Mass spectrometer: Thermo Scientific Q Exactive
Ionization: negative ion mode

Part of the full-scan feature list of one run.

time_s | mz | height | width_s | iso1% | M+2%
405 | 271.228 | 2.6e4 | 41 | - | -
405 | 97.040 | 2.5e4 | 250 | - | -
405 | 82.030 | 2.4e4 | 252 | - | -
405 | 331.126 | 1.4e4 | 13 | - | -
405 | 165.894 | 1.4e4 | 28 | - | -
406 | 268.155 | 2.5e4 | 28 | - | -
406 | 175.124 | 1.5e4 | 25 | - | -
406 | 226.119 | 1.3e4 | 7 | - | -
408 | 151.040 | 6.5e4 | 6 | - | -
408 | 126.951 | 3.3e4 | 21 | - | -
408 | 126.860 | 3.0e4 | 34 | - | -
408 | 293.337 | 2.8e4 | 10 | - | -
408 | 346.260 | 2.7e4 | 43 | - | -
408 | 194.940 | 2.5e4 | 99 | - | -
408 | 178.963 | 2.2e4 | 108 | - | -
408 | 122.967 | 1.7e4 | 47 | - | -
408 | 122.036 | 1.4e4 | 12 | - | -
408 | 227.165 | 1.3e4 | 28 | - | -
408 | 145.077 | 1.1e4 | 12 | - | -
409 | 127.026 | 3.3e4 | 70 | - | -
409 | 234.158 | 1.5e4 | 19 | - | -
409 | 163.896 | 1.4e4 | 19 | - | -
411 | 209.154 | 4.0e4 | 70 | - | -
411 | 179.071 | 1.7e4 | 43 | - | -
411 | 83.001 | 1.5e4 | 41 | - | -
412 | 189.067 | 3.0e4 | 52 | - | -
412 | 328.168 | 2.0e4 | 47 | - | -
412 | 197.082 | 1.3e4 | 18 | - | -
414 | 151.040 | 7.9e4 | 12 | - | -
414 | 155.027 | 7.2e4 | 436 | - | -
414 | 95.010 | 7.0e4 | 43 | - | -
414 | 123.028 | 1.9e4 | 37 | - | -
414 | 116.025 | 1.9e4 | 37 | - | -
414 | 143.025 | 1.5e4 | 10 | - | -
414 | 162.960 | 1.4e4 | 21 | - | -
414 | 83.049 | 1.4e4 | 49 | - | -
414 | 90.028 | 1.2e4 | 18 | - | -
415 | 282.041 | 1.5e4 | 12 | - | -
415 | 74.024 | 1.3e4 | 35 | - | -
417 | 235.121 | 5.4e4 | 55 | - | -
417 | 120.987 | 4.8e4 | 62 | - | -
417 | 199.134 | 3.4e4 | 27 | - | -
417 | 123.009 | 2.2e4 | 46 | - | -
417 | 135.020 | 2.2e4 | 58 | - | -
417 | 213.088 | 2.0e4 | 25 | - | -
417 | 152.010 | 2.0e4 | 30 | - | -
417 | 130.095 | 1.8e4 | 86 | - | -
417 | 232.025 | 1.8e4 | 10 | - | -
417 | 396.348 | 1.8e4 | 125 | - | -
417 | 129.030 | 1.7e4 | 123 | - | -
417 | 188.939 | 1.3e4 | 24 | - | -
417 | 197.154 | 1.2e4 | 13 | - | -
418 | 290.176 | 2.6e4 | 52 | - | -
418 | 308.187 | 2.6e4 | 41 | - | -
418 | 136.016 | 2.2e4 | 452 | - | -
418 | 203.032 | 1.7e4 | 40 | - | -
418 | 292.192 | 1.7e4 | 43 | - | -
418 | 124.004 | 1.5e4 | 12 | - | -
418 | 128.010 | 1.4e4 | 21 | - | -
418 | 262.983 | 1.2e4 | 6 | - | -
420 | 119.025 | 7.6e4 | 31 | - | -
420 | 326.197 | 6.9e4 | 10 | - | -
420 | 120.987 | 4.7e4 | 34 | - | -
420 | 159.042 | 2.7e4 | 27 | - | -
420 | 118.976 | 2.4e4 | 24 | - | -
420 | 209.166 | 2.2e4 | 43 | - | -
420 | 123.034 | 1.7e4 | 47 | - | -
420 | 151.051 | 1.6e4 | 27 | - | -
421 | 121.072 | 5.3e4 | 35 | - | -
421 | 356.011 | 1.8e4 | 21 | - | -
421 | 109.029 | 1.4e4 | 35 | - | -
421 | 199.022 | 1.4e4 | 10 | - | -
421 | 143.082 | 1.1e4 | 10 | - | -
423 | 112.999 | 6.7e4 | 27 | - | -
423 | 198.113 | 5.3e4 | 10 | - | -
423 | 120.045 | 4.0e4 | 49 | - | -
423 | 236.165 | 3.5e4 | 25 | - | -
423 | 187.134 | 2.7e4 | 21 | - | -
423 | 205.025 | 2.1e4 | 90 | - | -
423 | 314.172 | 1.9e4 | 9 | - | -
423 | 168.103 | 1.9e4 | 12 | - | -
423 | 160.015 | 1.6e4 | 30 | - | -
423 | 211.097 | 1.5e4 | 19 | - | -
423 | 128.045 | 1.3e4 | 10 | - | -
424 | 151.040 | 7.9e4 | 322 | - | -
424 | 295.202 | 7.0e4 | 9 | - | -
424 | 108.021 | 4.7e4 | 76 | - | -
424 | 82.041 | 2.7e4 | 440 | - | -
424 | 138.987 | 2.1e4 | 164 | - | -
424 | 193.025 | 1.9e4 | 59 | - | -
424 | 225.007 | 1.9e4 | 24 | - | -
424 | 390.177 | 1.7e4 | 12 | - | -
424 | 152.046 | 1.6e4 | 31 | - | -
424 | 209.067 | 1.6e4 | 34 | - | -
424 | 141.055 | 1.5e4 | 41 | - | -
424 | 200.056 | 1.4e4 | 6 | - | -
426 | 225.999 | 5.1e4 | 18 | - | -
426 | 167.035 | 3.4e4 | 38 | - | -
426 | 173.118 | 3.0e4 | 50 | - | -
426 | 208.025 | 1.3e4 | 9 | - | -
427 | 206.009 | 7.0e4 | 18 | - | -
427 | 171.077 | 3.5e4 | 22 | - | -
427 | 154.087 | 2.2e4 | 50 | - | -
427 | 117.020 | 1.9e4 | 12 | - | -
427 | 149.035 | 1.7e4 | 27 | - | -
427 | 95.014 | 1.6e4 | 167 | - | -
427 | 161.021 | 1.6e4 | 22 | - | -
427 | 123.093 | 1.5e4 | 10 | - | -
427 | 125.024 | 1.3e4 | 10 | - | -
427 | 234.158 | 1.2e4 | 10 | - | -
428 | 100.004 | 6.8e4 | 15 | - | -
428 | 115.999 | 5.3e4 | 21 | - | -
428 | 190.014 | 4.7e4 | 12 | - | -
428 | 300.156 | 3.8e4 | 7 | - | -
428 | 163.026 | 3.5e4 | 138 | - | -
428 | 295.183 | 3.0e4 | 13 | - | -
428 | 130.931 | 2.9e4 | 13 | - | -
428 | 152.021 | 2.1e4 | 28 | - | -
428 | 127.015 | 1.6e4 | 13 | - | -
428 | 178.972 | 1.5e4 | 25 | - | -
428 | 153.019 | 1.5e4 | 15 | - | -
430 | 145.040 | 8.9e4 | 43 | - | -
430 | 187.037 | 6.3e4 | 12 | - | -
430 | 102.064 | 6.1e4 | 18 | - | -
430 | 150.056 | 5.5e4 | 22 | - | -
430 | 284.125 | 5.0e4 | 6 | - | -
430 | 270.109 | 4.7e4 | 9 | - | -
430 | 183.102 | 4.2e4 | 16 | - | -
430 | 170.093 | 3.6e4 | 12 | - | -
430 | 160.040 | 3.5e4 | 9 | - | -
430 | 179.032 | 2.7e4 | 15 | - | -
430 | 236.177 | 2.2e4 | 7 | - | -
430 | 212.104 | 2.0e4 | 49 | - | -
430 | 323.117 | 2.0e4 | 7 | - | -
430 | 107.050 | 1.8e4 | 149 | - | -
430 | 188.046 | 1.7e4 | 13 | - | -
430 | 76.959 | 1.7e4 | 104 | - | -
430 | 145.087 | 1.7e4 | 178 | - | -
430 | 101.028 | 1.7e4 | 7 | - | -
430 | 226.119 | 1.4e4 | 13 | - | -
430 | 122.036 | 1.4e4 | 16 | - | -
431 | 201.088 | 8.2e4 | 9 | - | -
431 | 217.012 | 6.2e4 | 12 | - | -
431 | 159.102 | 5.7e4 | 9 | - | -
431 | 235.072 | 5.4e4 | 12 | - | -
431 | 325.165 | 5.3e4 | 12 | - | -
431 | 342.192 | 4.0e4 | 6 | - | -
431 | 224.067 | 3.8e4 | 7 | - | -
431 | 192.030 | 2.8e4 | 33 | - | -
431 | 187.015 | 2.5e4 | 6 | - | -
431 | 153.042 | 2.5e4 | 28 | - | -
431 | 309.101 | 2.5e4 | 10 | - | -
431 | 208.036 | 2.5e4 | 31 | - | -
431 | 129.019 | 2.4e4 | 12 | - | -
431 | 225.051 | 2.4e4 | 6 | - | -
431 | 266.074 | 2.4e4 | 7 | - | -
431 | 175.001 | 2.2e4 | 15 | - | -
431 | 199.097 | 2.1e4 | 37 | - | -
431 | 206.032 | 2.1e4 | 59 | - | -
431 | 207.016 | 2.0e4 | 179 | - | -
431 | 197.031 | 1.8e4 | 9 | - | -
431 | 139.051 | 1.7e4 | 90 | - | -
431 | 168.041 | 1.6e4 | 19 | - | -
431 | 130.014 | 1.6e4 | 24 | - | -
431 | 178.014 | 1.6e4 | 10 | - | -
431 | 124.040 | 1.4e4 | 107 | - | -
433 | 137.035 | 9.2e4 | 7 | - | -
433 | 170.082 | 6.3e4 | 15 | - | -
433 | 96.970 | 6.2e4 | 77 | - | -
433 | 197.093 | 6.0e4 | 59 | - | -
433 | 132.868 | 5.2e4 | 18 | - | -
433 | 123.056 | 5.2e4 | 13 | - | -
433 | 207.004 | 3.7e4 | 19 | - | -
433 | 178.026 | 3.5e4 | 10 | - | -
433 | 157.025 | 3.4e4 | 10 | - | -
433 | 158.082 | 3.2e4 | 24 | - | -
433 | 151.026 | 3.2e4 | 12 | - | -
433 | 172.098 | 3.1e4 | 16 | - | -
433 | 134.865 | 2.9e4 | 15 | - | -
433 | 160.051 | 2.7e4 | 24 | - | -
433 | 134.866 | 2.5e4 | 13 | - | -
433 | 98.967 | 2.3e4 | 27 | - | -
433 | 179.046 | 2.2e4 | 24 | - | -
433 | 162.042 | 2.2e4 | 24 | - | -
433 | 187.072 | 2.2e4 | 6 | - | -
433 | 127.051 | 1.9e4 | 22 | - | -
433 | 177.053 | 1.8e4 | 18 | - | -
433 | 241.119 | 1.8e4 | 7 | - | -
433 | 111.045 | 1.7e4 | 149 | - | -
434 | 210.931 | 9.3e4 | 9 | - | -
434 | 94.951 | 8.9e4 | 12 | - | -
434 | 83.036 | 6.4e4 | 9 | - | -
434 | 190.026 | 5.5e4 | 125 | - | -
434 | 242.103 | 5.4e4 | 15 | - | -
434 | 295.085 | 5.1e4 | 13 | - | -
434 | 154.026 | 5.0e4 | 16 | - | -
434 | 286.912 | 3.8e4 | 7 | - | -
434 | 186.077 | 3.7e4 | 41 | - | -
434 | 193.108 | 3.6e4 | 16 | - | -
434 | 252.978 | 3.5e4 | 21 | - | -
434 | 154.098 | 3.2e4 | 10 | - | -
434 | 170.057 | 3.1e4 | 7 | - | -
434 | 253.032 | 2.7e4 | 18 | - | -
434 | 102.038 | 2.3e4 | 231 | - | -
434 | 156.041 | 2.1e4 | 21 | - | -
434 | 168.999 | 1.5e4 | 9 | - | -
434 | 154.037 | 1.4e4 | 16 | - | -
436 | 430.390 | 9.0e4 | 7 | - | -
436 | 119.035 | 5.8e4 | 9 | - | -
436 | 232.924 | 5.5e4 | 56 | - | -
436 | 248.177 | 3.8e4 | 9 | - | -
436 | 144.066 | 3.6e4 | 74 | - | -
436 | 425.123 | 3.5e4 | 13 | - | -
436 | 118.975 | 3.4e4 | 64 | - | -
436 | 180.066 | 2.6e4 | 203 | - | -
436 | 298.060 | 2.4e4 | 15 | - | -
436 | 287.161 | 2.4e4 | 13 | - | -
436 | 167.983 | 2.0e4 | 98 | - | -
436 | 181.036 | 1.9e4 | 33 | - | -
436 | 167.038 | 1.4e4 | 9 | - | -
437 | 173.957 | 8.5e4 | 92 | - | -
437 | 155.021 | 6.3e4 | 16 | - | -
437 | 402.359 | 5.0e4 | 9 | - | -
437 | 96.960 | 4.1e4 | 21 | - | -
437 | 189.042 | 3.5e4 | 86 | - | -
437 | 145.050 | 2.5e4 | 61 | - | -
437 | 163.026 | 1.9e4 | 13 | - | -
437 | 218.976 | 1.4e4 | 22 | - | -
439 | 237.950 | 2.7e4 | 59 | - | -
439 | 327.086 | 2.3e4 | 40 | - | -
439 | 151.003 | 1.8e4 | 156 | - | -
439 | 298.913 | 1.7e4 | 52 | - | -
439 | 233.978 | 1.5e4 | 30 | - | -
439 | 103.957 | 1.2e4 | 56 | - | -
440 | 313.931 | 8.3e4 | 64 | - | -
440 | 254.961 | 4.9e4 | 123 | - | -
440 | 151.061 | 2.0e4 | 18 | - | -
440 | 118.051 | 1.9e4 | 48 | - | -
440 | 184.994 | 1.2e4 | 15 | - | -
440 | 166.957 | 1.1e4 | 12 | - | -
442 | 94.951 | 7.1e4 | 22 | - | -
442 | 119.035 | 6.6e4 | 21 | - | -
442 | 100.985 | 4.5e4 | 177 | - | -
442 | 103.003 | 4.4e4 | 18 | - | -
442 | 134.025 | 2.8e4 | 334 | - | -
442 | 156.944 | 2.6e4 | 73 | - | -
442 | 248.987 | 1.4e4 | 89 | - | -
442 | 174.962 | 1.2e4 | 31 | - | -
443 | 320.047 | 5.3e4 | 85 | - | -
443 | 168.066 | 2.4e4 | 215 | - | -
443 | 355.978 | 2.2e4 | 62 | - | -
443 | 279.997 | 1.8e4 | 76 | - | -
443 | 175.001 | 1.8e4 | 52 | - | -
443 | 220.971 | 1.4e4 | 16 | - | -
443 | 228.205 | 1.1e4 | 16 | - | -
445 | 157.006 | 3.6e4 | 163 | - | -
445 | 119.058 | 3.6e4 | 68 | - | -
445 | 247.990 | 2.8e4 | 116 | - | -
445 | 340.924 | 2.7e4 | 106 | - | -
445 | 300.870 | 1.6e4 | 59 | - | -
445 | 336.898 | 1.3e4 | 40 | - | -
445 | 123.009 | 1.2e4 | 13 | - | -
446 | 197.994 | 4.3e4 | 92 | - | -
446 | 145.050 | 2.4e4 | 13 | - | -
446 | 180.991 | 1.9e4 | 95 | - | -
446 | 256.961 | 1.6e4 | 55 | - | -
446 | 163.076 | 1.1e4 | 31 | - | -
446 | 320.895 | 1.0e4 | 12 | - | -
448 | 221.030 | 7.2e4 | 101 | - | -
448 | 111.031 | 6.8e4 | 115 | - | -
448 | 278.997 | 1.8e4 | 94 | - | -
448 | 199.097 | 1.6e4 | 171 | - | -
448 | 322.950 | 1.3e4 | 16 | - | -
448 | 183.060 | 1.3e4 | 39 | - | -
449 | 155.063 | 3.6e4 | 80 | - | -
449 | 198.038 | 1.1e4 | 10 | - | -
449 | 126.019 | 1.1e4 | 13 | - | -
451 | 154.062 | 2.2e4 | 55 | - | -
451 | 108.045 | 1.3e4 | 147 | - | -
451 | 181.134 | 9.2e3 | 13 | - | -
452 | 182.988 | 5.5e4 | 164 | - | -
452 | 155.947 | 3.8e4 | 103 | - | -
452 | 178.983 | 3.7e4 | 88 | - | -
452 | 279.000 | 1.4e4 | 68 | - | -
454 | 343.072 | 4.4e4 | 19 | 24 | -
454 | 99.046 | 1.6e4 | 155 | - | -
455 | 130.060 | 2.5e4 | 33 | - | -
455 | 136.051 | 2.4e4 | 237 | - | -
455 | 246.056 | 1.6e4 | 55 | - | -
455 | 241.001 | 1.6e4 | 83 | - | -
455 | 153.067 | 1.1e4 | 12 | - | -
457 | 227.005 | 5.0e4 | 123 | - | -
457 | 163.026 | 1.3e4 | 71 | - | -
458 | 174.954 | 5.2e4 | 92 | - | -
458 | 154.940 | 3.5e4 | 18 | - | -
458 | 74.024 | 2.3e4 | 134 | - | -
458 | 213.149 | 1.4e4 | 79 | - | -
460 | 140.964 | 5.4e4 | 18 | - | -
460 | 118.976 | 3.3e4 | 19 | - | -
460 | 120.987 | 2.7e4 | 94 | - | -
460 | 261.067 | 1.8e4 | 31 | - | -
460 | 107.025 | 1.2e4 | 19 | - | -
460 | 183.139 | 1.1e4 | 37 | - | -
460 | 280.949 | 1.1e4 | 36 | - | -
460 | 178.972 | 1.1e4 | 22 | - | -
461 | 201.020 | 5.6e4 | 141 | - | -
461 | 123.009 | 1.2e4 | 27 | - | -
461 | 316.879 | 1.2e4 | 51 | - | -
461 | 156.030 | 1.2e4 | 12 | - | -
461 | 130.957 | 1.1e4 | 19 | - | -
463 | 198.965 | 1.9e4 | 113 | - | -
463 | 97.004 | 1.5e4 | 46 | - | -
463 | 73.012 | 1.3e4 | 82 | - | -
463 | 198.892 | 1.3e4 | 40 | - | -
463 | 140.035 | 1.1e4 | 13 | - | -
463 | 179.114 | 1.0e4 | 86 | - | -
464 | 103.022 | 1.5e4 | 162 | - | -
464 | 293.028 | 1.1e4 | 9 | - | -
464 | 178.025 | 9.8e3 | 16 | - | -
466 | 223.002 | 2.2e4 | 104 | - | -
466 | 304.993 | 2.1e4 | 101 | - | -
466 | 206.032 | 1.2e4 | 10 | - | -
467 | 141.070 | 5.5e4 | 7 | - | -
467 | 171.041 | 1.3e4 | 16 | - | -
467 | 146.910 | 1.0e4 | 7 | - | -
469 | 218.976 | 1.1e4 | 12 | - | -
470 | 151.061 | 1.4e4 | 146 | - | -
470 | 226.994 | 1.4e4 | 48 | - | -
472 | 94.951 | 5.0e4 | 37 | - | -
472 | 228.205 | 1.5e4 | 16 | - | -
472 | 118.918 | 1.4e4 | 73 | - | -
472 | 269.212 | 1.2e4 | 62 | - | -
472 | 123.045 | 1.1e4 | 7 | - | -
473 | 158.962 | 1.1e4 | 73 | - | -
475 | 398.123 | 1.6e4 | 86 | - | -
475 | 209.949 | 1.3e4 | 52 | - | -
475 | 169.123 | 1.3e4 | 165 | - | -
475 | 234.158 | 9.7e3 | 18 | - | -
476 | 128.071 | 1.8e4 | 584 | - | -
476 | 208.036 | 1.1e4 | 18 | - | -
476 | 121.040 | 1.1e4 | 33 | - | -
478 | 119.035 | 5.7e4 | 42 | - | -
478 | 246.898 | 3.2e4 | 152 | - | -
478 | 139.051 | 1.3e4 | 9 | - | -
478 | 126.019 | 1.1e4 | 18 | - | -
478 | 186.158 | 1.1e4 | 25 | - | -
478 | 200.889 | 9.2e3 | 19 | - | -
479 | 131.010 | 1.0e4 | 15 | - | -
482 | 130.060 | 2.2e4 | 21 | - | -
482 | 182.923 | 1.9e4 | 152 | - | -
482 | 118.952 | 1.6e4 | 143 | - | -
482 | 168.980 | 1.4e4 | 55 | - | -
482 | 295.183 | 1.3e4 | 9 | - | -
482 | 304.940 | 1.2e4 | 15 | - | -
482 | 339.927 | 1.2e4 | 53 | - | -
483 | 228.205 | 1.2e4 | 74 | - | -
483 | 134.866 | 1.0e4 | 12 | - | -
483 | 115.003 | 8.5e3 | 9 | - | -
485 | 298.060 | 1.1e4 | 7 | - | -
486 | 222.936 | 3.4e4 | 165 | - | -
486 | 314.931 | 1.1e4 | 40 | - | -
486 | 74.988 | 8.9e3 | 21 | - | -
488 | 208.182 | 1.1e4 | 6 | - | -
488 | 107.025 | 1.1e4 | 22 | - | -
489 | 156.965 | 3.5e4 | 153 | - | -
489 | 224.934 | 1.2e4 | 46 | - | -
489 | 234.158 | 1.2e4 | 7 | - | -
489 | 163.076 | 1.2e4 | 18 | - | -
489 | 244.960 | 1.0e4 | 13 | - | -
489 | 127.051 | 1.0e4 | 25 | - | -
491 | 180.926 | 5.7e4 | 159 | - | -
491 | 141.071 | 5.4e4 | 13 | - | -
491 | 95.010 | 3.9e4 | 13 | - | -
491 | 155.064 | 2.8e4 | 16 | - | -
491 | 119.059 | 2.5e4 | 18 | - | -
491 | 121.072 | 2.3e4 | 13 | - | -
491 | 233.978 | 1.1e4 | 9 | - | -
492 | 157.976 | 1.1e4 | 57 | - | -
494 | 276.943 | 1.0e4 | 37 | - | -
494 | 123.009 | 1.0e4 | 13 | - | -
495 | 284.198 | 1.3e4 | 7 | - | -
495 | 298.913 | 1.2e4 | 19 | - | -
495 | 181.036 | 1.2e4 | 25 | - | -
495 | 184.994 | 9.2e3 | 13 | - | -
497 | 130.060 | 2.3e4 | 36 | - | -
497 | 343.898 | 1.1e4 | 13 | - | -
497 | 295.183 | 1.0e4 | 15 | - | -
497 | 102.056 | 9.2e3 | 13 | - | -
497 | 165.022 | 9.1e3 | 12 | - | -
497 | 158.046 | 9.0e3 | 24 | - | -
500 | 225.169 | 1.2e4 | 13 | - | -
500 | 174.962 | 1.0e4 | 13 | - | -
500 | 154.087 | 9.8e3 | 27 | - | -
500 | 264.160 | 8.3e3 | 12 | - | -
501 | 77.015 | 3.6e4 | 104 | - | -
501 | 126.019 | 9.9e3 | 15 | - | -
503 | 154.014 | 1.1e4 | 16 | - | -
504 | 83.049 | 9.0e3 | 10 | - | -
506 | 239.129 | 9.2e3 | 24 | - | -
507 | 119.035 | 4.7e4 | 12 | - | -
